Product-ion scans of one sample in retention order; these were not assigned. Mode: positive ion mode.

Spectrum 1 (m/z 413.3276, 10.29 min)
m/z:145.014 | height:61
m/z:173.012 | height:37
m/z:174.996 | height:48
m/z:202.832 | height:42
m/z:223.038 | height:47
m/z:224.905 | height:44
m/z:251.890 | height:41
m/z:252.057 | height:39
m/z:254.239 | height:41
m/z:331.755 | height:38
m/z:371.182 | height:43
m/z:372.181 | height:100
m/z:394.377 | height:44
m/z:396.418 | height:82

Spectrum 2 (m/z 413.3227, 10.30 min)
m/z:164.148 | height:7
m/z:173.068 | height:7
m/z:184.001 | height:10
m/z:185.008 | height:8
m/z:193.056 | height:6
m/z:212.033 | height:7
m/z:335.214 | height:8
m/z:366.397 | height:13
m/z:367.409 | height:8
m/z:370.197 | height:8
m/z:372.170 | height:21
m/z:373.184 | height:8
m/z:396.425 | height:17
m/z:413.323 | height:100

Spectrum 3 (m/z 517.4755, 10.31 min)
m/z:166.997 | height:20
m/z:196.913 | height:19
m/z:234.826 | height:26
m/z:293.751 | height:19
m/z:314.019 | height:18
m/z:348.736 | height:22
m/z:381.276 | height:19
m/z:444.378 | height:43
m/z:444.426 | height:40
m/z:444.509 | height:18
m/z:445.401 | height:20
m/z:468.073 | height:21
m/z:515.383 | height:37
m/z:517.470 | height:100

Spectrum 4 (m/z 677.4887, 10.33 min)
m/z:148.087 | height:6
m/z:155.995 | height:6
m/z:157.017 | height:7
m/z:184.032 | height:6
m/z:184.073 | height:100
m/z:184.155 | height:6
m/z:201.125 | height:5
m/z:226.937 | height:5
m/z:314.067 | height:7
m/z:326.026 | height:6
m/z:343.711 | height:5
m/z:351.815 | height:5
m/z:352.180 | height:7
m/z:512.710 | height:5

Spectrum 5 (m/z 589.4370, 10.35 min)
m/z:145.017 | height:5
m/z:153.134 | height:5
m/z:170.014 | height:4
m/z:228.794 | height:5
m/z:244.098 | height:8
m/z:309.736 | height:5
m/z:322.999 | height:4
m/z:327.720 | height:5
m/z:339.220 | height:5
m/z:381.202 | height:4
m/z:449.317 | height:6
m/z:469.176 | height:4
m/z:487.519 | height:5
m/z:589.433 | height:100

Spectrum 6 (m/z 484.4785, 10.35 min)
m/z:172.014 | height:10
m/z:172.989 | height:9
m/z:200.200 | height:14
m/z:228.230 | height:100
m/z:229.232 | height:30
m/z:230.242 | height:9
m/z:246.244 | height:24
m/z:255.235 | height:23
m/z:256.265 | height:20
m/z:283.261 | height:86
m/z:284.264 | height:13
m/z:301.891 | height:10
m/z:311.318 | height:21
m/z:484.476 | height:60

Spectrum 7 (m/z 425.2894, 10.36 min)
m/z:149.022 | height:10
m/z:150.028 | height:12
m/z:167.105 | height:23
m/z:186.027 | height:12
m/z:189.013 | height:39
m/z:202.036 | height:9
m/z:212.139 | height:10
m/z:217.150 | height:9
m/z:236.080 | height:11
m/z:266.111 | height:10
m/z:301.136 | height:19
m/z:315.125 | height:53
m/z:316.127 | height:10
m/z:425.288 | height:100

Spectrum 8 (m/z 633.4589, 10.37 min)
m/z:146.976 | height:4
m/z:166.845 | height:4
m/z:170.146 | height:7
m/z:174.131 | height:4
m/z:184.065 | height:9
m/z:187.015 | height:5
m/z:188.996 | height:4
m/z:234.992 | height:4
m/z:241.169 | height:4
m/z:244.014 | height:4
m/z:310.175 | height:4
m/z:315.150 | height:4
m/z:378.168 | height:4
m/z:633.463 | height:100

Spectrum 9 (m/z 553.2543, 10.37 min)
m/z:160.902 | height:8
m/z:184.991 | height:8
m/z:248.019 | height:10
m/z:270.284 | height:8
m/z:272.297 | height:8
m/z:324.969 | height:8
m/z:343.914 | height:8
m/z:376.819 | height:8
m/z:419.190 | height:18
m/z:420.185 | height:8
m/z:550.638 | height:8
m/z:551.361 | height:19
m/z:551.660 | height:10
m/z:553.254 | height:100

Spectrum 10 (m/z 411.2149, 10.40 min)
m/z:147.997 | height:45
m/z:152.042 | height:45
m/z:152.996 | height:47
m/z:156.980 | height:61
m/z:176.012 | height:44
m/z:193.084 | height:49
m/z:237.050 | height:46
m/z:255.070 | height:56
m/z:265.084 | height:100
m/z:298.156 | height:49
m/z:337.188 | height:49
m/z:355.195 | height:94
m/z:372.174 | height:77
m/z:396.437 | height:48

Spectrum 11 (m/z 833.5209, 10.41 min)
m/z:149.022 | height:3
m/z:301.146 | height:6
m/z:315.128 | height:5
m/z:427.247 | height:100
m/z:427.341 | height:4
m/z:428.253 | height:22
m/z:429.261 | height:52
m/z:429.334 | height:9
m/z:430.266 | height:20

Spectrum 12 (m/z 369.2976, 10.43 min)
m/z:154.045 | height:14
m/z:162.887 | height:12
m/z:179.011 | height:14
m/z:179.885 | height:13
m/z:213.985 | height:15
m/z:237.080 | height:14
m/z:267.030 | height:13
m/z:296.314 | height:14
m/z:322.006 | height:13
m/z:324.331 | height:79
m/z:324.365 | height:19
m/z:325.324 | height:30
m/z:334.180 | height:19
m/z:369.302 | height:100

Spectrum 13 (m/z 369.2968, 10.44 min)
m/z:145.951 | height:18
m/z:155.988 | height:17
m/z:169.034 | height:18
m/z:176.021 | height:16
m/z:178.014 | height:13
m/z:208.041 | height:16
m/z:222.055 | height:15
m/z:234.250 | height:30
m/z:240.117 | height:13
m/z:258.115 | height:13
m/z:324.338 | height:42
m/z:325.332 | height:13
m/z:353.231 | height:22
m/z:369.302 | height:100

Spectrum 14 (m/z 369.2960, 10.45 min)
m/z:155.008 | height:7
m/z:155.027 | height:10
m/z:172.050 | height:8
m/z:182.096 | height:8
m/z:186.037 | height:8
m/z:193.972 | height:8
m/z:194.051 | height:6
m/z:202.076 | height:8
m/z:215.187 | height:8
m/z:283.174 | height:6
m/z:324.326 | height:20
m/z:326.328 | height:8
m/z:326.386 | height:7
m/z:369.294 | height:100

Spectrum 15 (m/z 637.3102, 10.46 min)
m/z:147.117 | height:29
m/z:148.122 | height:9
m/z:239.047 | height:11
m/z:337.020 | height:21
m/z:393.077 | height:42
m/z:394.088 | height:12
m/z:395.091 | height:7
m/z:425.113 | height:8
m/z:469.163 | height:7
m/z:525.183 | height:52
m/z:526.187 | height:11
m/z:581.241 | height:100
m/z:582.242 | height:36
m/z:583.224 | height:7

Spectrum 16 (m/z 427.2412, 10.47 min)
m/z:147.117 | height:4
m/z:167.105 | height:50
m/z:171.010 | height:7
m/z:189.014 | height:15
m/z:301.145 | height:10
m/z:315.120 | height:100
m/z:316.121 | height:20
m/z:317.129 | height:4
m/z:427.245 | height:63

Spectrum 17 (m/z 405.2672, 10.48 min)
m/z:147.116 | height:6
m/z:149.024 | height:100
m/z:150.025 | height:10
m/z:163.043 | height:4
m/z:174.132 | height:3
m/z:269.082 | height:3
m/z:287.186 | height:4
m/z:405.266 | height:20

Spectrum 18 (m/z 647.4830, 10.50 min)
m/z:184.034 | height:86
m/z:184.090 | height:100
m/z:201.051 | height:87
m/z:242.152 | height:81
m/z:263.243 | height:82
m/z:426.943 | height:81
m/z:427.283 | height:82
m/z:449.771 | height:90
m/z:497.010 | height:86

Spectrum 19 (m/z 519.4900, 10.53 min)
m/z:154.102 | height:8
m/z:167.005 | height:7
m/z:186.020 | height:12
m/z:215.062 | height:8
m/z:289.109 | height:7
m/z:310.887 | height:7
m/z:358.025 | height:7
m/z:380.353 | height:22
m/z:385.857 | height:7
m/z:446.396 | height:81
m/z:447.403 | height:28
m/z:502.389 | height:7
m/z:517.372 | height:100
m/z:519.492 | height:61

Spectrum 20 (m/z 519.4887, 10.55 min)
m/z:195.015 | height:9
m/z:207.143 | height:9
m/z:324.037 | height:11
m/z:355.810 | height:10
m/z:381.360 | height:13
m/z:418.398 | height:12
m/z:436.158 | height:9
m/z:439.772 | height:9
m/z:446.402 | height:100
m/z:447.396 | height:31
m/z:448.409 | height:9
m/z:450.284 | height:9
m/z:517.372 | height:70
m/z:519.489 | height:64

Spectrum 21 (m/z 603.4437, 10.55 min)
m/z:150.011 | height:4
m/z:176.939 | height:4
m/z:198.037 | height:7
m/z:215.008 | height:5
m/z:223.204 | height:5
m/z:239.013 | height:5
m/z:299.256 | height:5
m/z:300.161 | height:5
m/z:318.239 | height:5
m/z:320.203 | height:6
m/z:329.008 | height:5
m/z:383.800 | height:5
m/z:417.995 | height:5
m/z:603.451 | height:100

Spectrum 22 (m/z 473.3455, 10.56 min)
m/z:172.115 | height:33
m/z:173.142 | height:4
m/z:174.115 | height:4
m/z:175.115 | height:4
m/z:176.115 | height:4
m/z:181.089 | height:4
m/z:194.120 | height:5
m/z:272.941 | height:4
m/z:286.055 | height:4
m/z:350.199 | height:4
m/z:420.730 | height:4
m/z:471.325 | height:5
m/z:471.363 | height:8
m/z:473.345 | height:100

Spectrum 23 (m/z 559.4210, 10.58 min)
m/z:165.088 | height:4
m/z:247.242 | height:6
m/z:252.986 | height:4
m/z:267.877 | height:4
m/z:277.227 | height:4
m/z:282.291 | height:5
m/z:318.320 | height:4
m/z:341.816 | height:4
m/z:378.717 | height:5
m/z:383.456 | height:4
m/z:423.182 | height:4
m/z:462.409 | height:4
m/z:522.357 | height:4
m/z:559.414 | height:100

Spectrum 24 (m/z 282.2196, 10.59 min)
m/z:149.128 | height:37
m/z:167.143 | height:16
m/z:169.092 | height:18
m/z:170.095 | height:18
m/z:192.878 | height:18
m/z:200.867 | height:20
m/z:210.131 | height:80
m/z:211.129 | height:24
m/z:211.158 | height:16
m/z:212.148 | height:18
m/z:225.072 | height:22
m/z:240.271 | height:77
m/z:264.285 | height:19
m/z:282.222 | height:100

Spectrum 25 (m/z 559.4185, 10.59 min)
m/z:177.113 | height:3
m/z:186.046 | height:3
m/z:186.073 | height:3
m/z:195.169 | height:3
m/z:206.880 | height:3
m/z:224.103 | height:3
m/z:229.115 | height:4
m/z:234.210 | height:3
m/z:258.150 | height:3
m/z:261.226 | height:4
m/z:282.275 | height:6
m/z:285.261 | height:3
m/z:289.880 | height:3
m/z:559.416 | height:100

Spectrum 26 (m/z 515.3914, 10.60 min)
m/z:202.924 | height:8
m/z:209.117 | height:8
m/z:240.890 | height:7
m/z:256.260 | height:8
m/z:272.801 | height:7
m/z:275.276 | height:7
m/z:284.297 | height:7
m/z:301.165 | height:7
m/z:309.843 | height:7
m/z:370.265 | height:7
m/z:435.164 | height:8
m/z:461.839 | height:8
m/z:513.449 | height:8
m/z:515.390 | height:100

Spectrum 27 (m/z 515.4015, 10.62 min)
m/z:163.975 | height:39
m/z:178.097 | height:58
m/z:218.933 | height:41
m/z:238.163 | height:39
m/z:255.892 | height:38
m/z:256.268 | height:100
m/z:257.265 | height:50
m/z:284.277 | height:61
m/z:294.043 | height:43
m/z:318.795 | height:44
m/z:331.837 | height:41
m/z:373.874 | height:39
m/z:399.778 | height:41
m/z:513.509 | height:79

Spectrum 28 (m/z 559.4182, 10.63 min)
m/z:186.904 | height:4
m/z:210.800 | height:4
m/z:214.047 | height:4
m/z:245.093 | height:4
m/z:280.099 | height:4
m/z:282.123 | height:3
m/z:304.322 | height:4
m/z:339.338 | height:3
m/z:353.191 | height:4
m/z:355.001 | height:4
m/z:377.385 | height:4
m/z:469.085 | height:3
m/z:547.454 | height:4
m/z:559.426 | height:100

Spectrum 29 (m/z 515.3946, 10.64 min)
m/z:202.031 | height:3
m/z:221.079 | height:2
m/z:238.129 | height:3
m/z:256.282 | height:3
m/z:257.262 | height:3
m/z:277.709 | height:2
m/z:312.976 | height:3
m/z:318.240 | height:2
m/z:358.230 | height:2
m/z:408.778 | height:3
m/z:506.420 | height:4
m/z:512.518 | height:3
m/z:513.505 | height:6
m/z:515.392 | height:100

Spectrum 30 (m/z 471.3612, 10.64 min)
m/z:172.029 | height:6
m/z:172.116 | height:49
m/z:172.141 | height:10
m/z:173.122 | height:6
m/z:195.929 | height:9
m/z:222.044 | height:7
m/z:226.078 | height:10
m/z:284.257 | height:11
m/z:290.093 | height:9
m/z:294.848 | height:7
m/z:309.287 | height:6
m/z:318.091 | height:6
m/z:390.978 | height:6
m/z:471.367 | height:100

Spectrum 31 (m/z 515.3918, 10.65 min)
m/z:145.112 | height:2
m/z:158.992 | height:2
m/z:165.072 | height:2
m/z:228.230 | height:1
m/z:229.239 | height:1
m/z:240.079 | height:2
m/z:256.264 | height:3
m/z:257.282 | height:2
m/z:283.267 | height:3
m/z:286.096 | height:2
m/z:292.100 | height:2
m/z:294.015 | height:1
m/z:341.322 | height:1
m/z:515.391 | height:100

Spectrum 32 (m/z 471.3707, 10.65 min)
m/z:144.992 | height:5
m/z:145.964 | height:9
m/z:156.023 | height:5
m/z:166.056 | height:5
m/z:172.115 | height:33
m/z:183.993 | height:5
m/z:185.143 | height:5
m/z:191.978 | height:9
m/z:201.850 | height:5
m/z:202.014 | height:5
m/z:208.919 | height:5
m/z:228.232 | height:6
m/z:469.471 | height:5
m/z:471.372 | height:100

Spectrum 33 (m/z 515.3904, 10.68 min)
m/z:168.986 | height:2
m/z:222.113 | height:2
m/z:256.276 | height:2
m/z:257.269 | height:3
m/z:283.268 | height:3
m/z:284.305 | height:4
m/z:314.080 | height:2
m/z:318.799 | height:3
m/z:363.808 | height:4
m/z:364.219 | height:3
m/z:444.412 | height:3
m/z:445.367 | height:3
m/z:513.500 | height:2
m/z:515.392 | height:100

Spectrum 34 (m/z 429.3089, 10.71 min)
m/z:167.104 | height:27
m/z:174.146 | height:12
m/z:189.016 | height:22
m/z:254.100 | height:20
m/z:301.140 | height:30
m/z:309.303 | height:14
m/z:311.291 | height:94
m/z:312.296 | height:20
m/z:312.344 | height:13
m/z:315.117 | height:30
m/z:316.124 | height:18
m/z:384.221 | height:13
m/z:427.255 | height:22
m/z:427.339 | height:100

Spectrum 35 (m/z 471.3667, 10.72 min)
m/z:172.116 | height:15
m/z:173.121 | height:2
m/z:188.011 | height:2
m/z:191.970 | height:2
m/z:210.106 | height:1
m/z:212.233 | height:2
m/z:254.097 | height:3
m/z:288.033 | height:2
m/z:317.148 | height:2
m/z:355.292 | height:2
m/z:394.216 | height:2
m/z:469.315 | height:2
m/z:469.399 | height:2
m/z:471.365 | height:100

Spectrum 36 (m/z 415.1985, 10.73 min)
m/z:170.017 | height:14
m/z:181.062 | height:10
m/z:186.149 | height:7
m/z:189.028 | height:7
m/z:200.989 | height:7
m/z:242.075 | height:7
m/z:270.256 | height:7
m/z:274.831 | height:7
m/z:302.246 | height:8
m/z:325.185 | height:7
m/z:334.211 | height:7
m/z:335.214 | height:7
m/z:373.227 | height:9
m/z:413.331 | height:100

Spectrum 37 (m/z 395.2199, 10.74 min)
m/z:153.017 | height:43
m/z:158.991 | height:95
m/z:159.014 | height:38
m/z:167.036 | height:40
m/z:170.994 | height:43
m/z:173.010 | height:40
m/z:174.992 | height:81
m/z:181.049 | height:43
m/z:184.989 | height:75
m/z:189.008 | height:100
m/z:191.021 | height:54
m/z:199.002 | height:52
m/z:199.019 | height:48
m/z:203.022 | height:46

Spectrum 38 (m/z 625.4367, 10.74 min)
m/z:151.090 | height:9
m/z:164.999 | height:8
m/z:170.134 | height:8
m/z:170.906 | height:9
m/z:184.073 | height:100
m/z:185.112 | height:9
m/z:186.082 | height:10
m/z:202.035 | height:8
m/z:294.179 | height:9
m/z:323.874 | height:9
m/z:332.217 | height:11
m/z:339.159 | height:10
m/z:343.103 | height:9
m/z:577.434 | height:8

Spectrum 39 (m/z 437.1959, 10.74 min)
m/z:155.982 | height:55
m/z:159.973 | height:89
m/z:167.040 | height:56
m/z:170.001 | height:40
m/z:173.013 | height:78
m/z:173.990 | height:42
m/z:174.990 | height:100
m/z:185.010 | height:44
m/z:188.008 | height:70
m/z:190.997 | height:67
m/z:199.000 | height:42
m/z:224.127 | height:47
m/z:243.088 | height:48
m/z:331.175 | height:65

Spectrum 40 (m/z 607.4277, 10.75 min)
m/z:169.999 | height:45
m/z:184.017 | height:51
m/z:188.011 | height:62
m/z:198.034 | height:24
m/z:202.028 | height:48
m/z:212.054 | height:29
m/z:212.075 | height:18
m/z:216.039 | height:20
m/z:310.155 | height:35
m/z:312.180 | height:23
m/z:329.177 | height:25
m/z:347.206 | height:27
m/z:361.201 | height:25
m/z:605.418 | height:100

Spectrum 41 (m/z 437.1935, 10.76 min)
m/z:155.002 | height:25
m/z:159.973 | height:58
m/z:169.006 | height:24
m/z:169.998 | height:41
m/z:170.999 | height:33
m/z:175.002 | height:44
m/z:187.031 | height:36
m/z:189.005 | height:40
m/z:191.025 | height:32
m/z:198.999 | height:39
m/z:202.026 | height:35
m/z:313.177 | height:24
m/z:315.157 | height:30
m/z:437.195 | height:100

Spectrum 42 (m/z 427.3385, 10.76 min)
m/z:149.022 | height:3
m/z:156.028 | height:3
m/z:158.042 | height:3
m/z:167.101 | height:10
m/z:188.016 | height:5
m/z:189.012 | height:11
m/z:212.821 | height:3
m/z:301.128 | height:5
m/z:311.292 | height:9
m/z:314.218 | height:4
m/z:315.121 | height:9
m/z:317.129 | height:5
m/z:351.228 | height:3
m/z:427.340 | height:100

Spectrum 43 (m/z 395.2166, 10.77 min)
m/z:145.016 | height:46
m/z:155.011 | height:34
m/z:158.995 | height:73
m/z:159.032 | height:33
m/z:170.994 | height:64
m/z:173.005 | height:60
m/z:174.992 | height:100
m/z:175.991 | height:37
m/z:184.985 | height:42
m/z:185.006 | height:53
m/z:189.012 | height:34
m/z:191.008 | height:42
m/z:199.034 | height:52
m/z:203.020 | height:48

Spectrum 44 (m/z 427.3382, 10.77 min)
m/z:151.030 | height:4
m/z:167.104 | height:8
m/z:184.024 | height:3
m/z:189.016 | height:6
m/z:204.026 | height:4
m/z:258.177 | height:4
m/z:267.109 | height:3
m/z:301.138 | height:12
m/z:302.147 | height:6
m/z:311.296 | height:12
m/z:315.122 | height:24
m/z:365.203 | height:5
m/z:425.314 | height:4
m/z:427.338 | height:100

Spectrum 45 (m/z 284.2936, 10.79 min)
m/z:149.140 | height:8
m/z:167.144 | height:9
m/z:174.954 | height:10
m/z:190.872 | height:12
m/z:192.880 | height:8
m/z:194.883 | height:10
m/z:199.032 | height:9
m/z:210.886 | height:17
m/z:215.887 | height:12
m/z:229.914 | height:13
m/z:240.271 | height:14
m/z:240.304 | height:12
m/z:241.273 | height:10
m/z:284.296 | height:100

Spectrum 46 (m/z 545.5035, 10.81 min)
m/z:144.974 | height:38
m/z:145.991 | height:38
m/z:177.123 | height:49
m/z:188.040 | height:41
m/z:206.900 | height:32
m/z:251.055 | height:34
m/z:349.223 | height:32
m/z:406.367 | height:44
m/z:438.027 | height:32
m/z:472.408 | height:100
m/z:473.423 | height:61
m/z:474.407 | height:37
m/z:543.415 | height:60
m/z:543.546 | height:32

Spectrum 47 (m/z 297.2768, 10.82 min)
m/z:158.993 | height:18
m/z:160.982 | height:13
m/z:162.981 | height:10
m/z:163.966 | height:12
m/z:170.134 | height:13
m/z:173.127 | height:11
m/z:177.005 | height:11
m/z:183.140 | height:11
m/z:187.988 | height:11
m/z:189.005 | height:14
m/z:213.107 | height:11
m/z:249.018 | height:14
m/z:256.263 | height:100
m/z:283.049 | height:14

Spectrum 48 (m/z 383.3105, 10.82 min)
m/z:162.984 | height:27
m/z:164.985 | height:28
m/z:172.118 | height:28
m/z:178.938 | height:30
m/z:198.952 | height:25
m/z:199.877 | height:29
m/z:205.045 | height:38
m/z:205.197 | height:43
m/z:232.086 | height:33
m/z:238.940 | height:28
m/z:246.868 | height:29
m/z:324.322 | height:31
m/z:338.167 | height:27
m/z:383.313 | height:100

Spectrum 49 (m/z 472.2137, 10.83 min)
m/z:145.965 | height:35
m/z:151.990 | height:29
m/z:160.991 | height:20
m/z:172.116 | height:100
m/z:186.001 | height:20
m/z:188.011 | height:25
m/z:191.970 | height:43
m/z:205.984 | height:48
m/z:212.051 | height:21
m/z:222.010 | height:22
m/z:223.997 | height:22
m/z:248.034 | height:24
m/z:282.129 | height:26
m/z:301.168 | height:33

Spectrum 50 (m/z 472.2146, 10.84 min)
m/z:145.968 | height:38
m/z:145.993 | height:24
m/z:160.951 | height:43
m/z:172.116 | height:95
m/z:185.996 | height:32
m/z:191.972 | height:100
m/z:192.974 | height:26
m/z:204.006 | height:30
m/z:209.985 | height:27
m/z:212.049 | height:48
m/z:218.020 | height:29
m/z:220.008 | height:26
m/z:262.007 | height:30
m/z:282.128 | height:46

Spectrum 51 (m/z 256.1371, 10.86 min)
m/z:146.979 | height:46
m/z:150.996 | height:38
m/z:159.998 | height:100
m/z:160.976 | height:54
m/z:162.993 | height:48
m/z:163.154 | height:38
m/z:177.005 | height:59
m/z:178.005 | height:62
m/z:186.008 | height:37
m/z:187.003 | height:47
m/z:187.870 | height:40
m/z:189.007 | height:59
m/z:204.013 | height:91
m/z:237.026 | height:38

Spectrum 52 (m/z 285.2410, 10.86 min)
m/z:158.157 | height:100
m/z:158.978 | height:39
m/z:163.978 | height:34
m/z:192.875 | height:25
m/z:192.893 | height:26
m/z:200.203 | height:26
m/z:201.060 | height:32
m/z:208.883 | height:24
m/z:211.903 | height:26
m/z:212.234 | height:25
m/z:212.863 | height:25
m/z:224.915 | height:31
m/z:228.239 | height:44
m/z:237.019 | height:28

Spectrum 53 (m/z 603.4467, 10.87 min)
m/z:149.021 | height:7
m/z:158.929 | height:8
m/z:170.930 | height:6
m/z:291.305 | height:5
m/z:319.260 | height:6
m/z:323.116 | height:6
m/z:326.919 | height:6
m/z:332.832 | height:6
m/z:355.279 | height:6
m/z:394.025 | height:6
m/z:443.219 | height:6
m/z:446.106 | height:6
m/z:447.286 | height:9
m/z:603.447 | height:100

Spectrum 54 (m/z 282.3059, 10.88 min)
m/z:149.143 | height:47
m/z:150.025 | height:20
m/z:156.173 | height:19
m/z:172.172 | height:29
m/z:177.159 | height:18
m/z:190.870 | height:19
m/z:192.876 | height:18
m/z:200.872 | height:20
m/z:210.880 | height:32
m/z:230.874 | height:17
m/z:235.918 | height:18
m/z:240.269 | height:100
m/z:242.254 | height:26
m/z:265.290 | height:16

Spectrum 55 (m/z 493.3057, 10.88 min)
m/z:170.094 | height:41
m/z:190.875 | height:45
m/z:251.207 | height:38
m/z:273.794 | height:55
m/z:299.223 | height:66
m/z:316.805 | height:41
m/z:318.794 | height:100
m/z:363.790 | height:67
m/z:379.801 | height:39
m/z:381.795 | height:39
m/z:405.270 | height:72
m/z:408.783 | height:41
m/z:433.259 | height:37
m/z:491.336 | height:48

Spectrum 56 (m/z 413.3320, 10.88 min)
m/z:145.006 | height:45
m/z:155.974 | height:44
m/z:157.991 | height:54
m/z:159.990 | height:66
m/z:174.012 | height:61
m/z:183.037 | height:61
m/z:184.022 | height:88
m/z:187.032 | height:51
m/z:197.105 | height:47
m/z:353.214 | height:100
m/z:354.208 | height:77
m/z:371.195 | height:65
m/z:372.179 | height:53
m/z:373.180 | height:49

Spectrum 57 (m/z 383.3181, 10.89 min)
m/z:144.991 | height:31
m/z:152.977 | height:46
m/z:155.986 | height:28
m/z:156.993 | height:35
m/z:159.009 | height:44
m/z:171.011 | height:29
m/z:172.119 | height:32
m/z:176.985 | height:42
m/z:186.019 | height:28
m/z:190.998 | height:65
m/z:199.003 | height:34
m/z:205.018 | height:55
m/z:219.025 | height:30
m/z:383.313 | height:100

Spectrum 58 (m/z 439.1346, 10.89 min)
m/z:159.973 | height:11
m/z:169.998 | height:12
m/z:172.123 | height:8
m/z:173.017 | height:8
m/z:173.982 | height:8
m/z:175.014 | height:8
m/z:222.114 | height:7
m/z:233.013 | height:7
m/z:238.060 | height:8
m/z:252.073 | height:12
m/z:255.985 | height:10
m/z:285.225 | height:9
m/z:418.145 | height:7
m/z:437.197 | height:100

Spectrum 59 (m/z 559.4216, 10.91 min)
m/z:163.142 | height:6
m/z:167.987 | height:7
m/z:193.104 | height:6
m/z:209.970 | height:7
m/z:237.897 | height:6
m/z:387.251 | height:7
m/z:415.500 | height:6
m/z:471.305 | height:6
m/z:486.434 | height:8
m/z:486.474 | height:7
m/z:488.444 | height:8
m/z:541.274 | height:6
m/z:557.375 | height:7
m/z:559.416 | height:100

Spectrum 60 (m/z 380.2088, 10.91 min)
m/z:150.984 | height:32
m/z:153.018 | height:31
m/z:155.012 | height:37
m/z:167.040 | height:45
m/z:170.994 | height:44
m/z:174.994 | height:39
m/z:184.986 | height:34
m/z:185.011 | height:93
m/z:187.006 | height:34
m/z:189.007 | height:100
m/z:195.069 | height:40
m/z:199.005 | height:51
m/z:199.019 | height:46
m/z:203.019 | height:49

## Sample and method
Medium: 10% cheese curd agar
Method: Bruker compact qTOF, 90% methanol
Run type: medium control
Extract: acetonitrile
Dataset: 20200311 Pseudomonas psychrophila sp JB418 MS2
Tags: Pseudomonas psychrophila
